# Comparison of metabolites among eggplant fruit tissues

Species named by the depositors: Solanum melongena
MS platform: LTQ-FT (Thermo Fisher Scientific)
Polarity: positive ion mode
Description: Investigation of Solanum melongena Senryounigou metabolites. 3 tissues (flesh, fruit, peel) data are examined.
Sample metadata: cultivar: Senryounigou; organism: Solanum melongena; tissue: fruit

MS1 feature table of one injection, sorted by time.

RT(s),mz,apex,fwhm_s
1355,1101.499,1.0e3,15
1359,380.038,1.4e3,134
1361,378.016,2.3e3,26
1361,1067.008,1.3e3,14
1363,1032.008,2.7e3,10
1363,1032.302,2.5e3,12
1363,515.687,2.4e3,8
1363,1031.952,2.0e3,10
1363,516.289,1.9e3,8
1363,1119.641,1.3e3,33
1363,376.013,1.1e3,38
1365,1031.849,3.1e3,10
1365,1031.878,3.0e3,10
1365,1031.983,2.8e3,8
1365,1032.124,2.8e3,11
1365,343.841,2.7e3,10
1365,1119.693,2.6e3,9
1365,343.860,2.5e3,10
1365,1031.172,2.4e3,12
1365,1032.092,2.3e3,10
1365,1031.929,2.2e3,8
1365,1032.218,2.1e3,8
1365,1066.533,1.9e3,17
1365,1066.625,1.8e3,14
1365,1118.854,1.8e3,16
1365,380.044,1.6e3,16
1365,344.176,1.5e3,15
1365,1033.736,1.4e3,12
1367,1031.897,3.3e3,6
1367,1066.427,3.2e3,14
1367,1118.772,3.0e3,43
1367,343.856,2.9e3,11
1367,376.019,2.6e3,56
1367,810.348,2.3e3,20
1367,1066.653,2.3e3,14
1367,376.032,2.2e3,58
1367,1031.099,2.2e3,10
1367,1031.805,1.9e3,12
1368,1101.577,1.4e3,37
1371,381.036,2.3e3,105
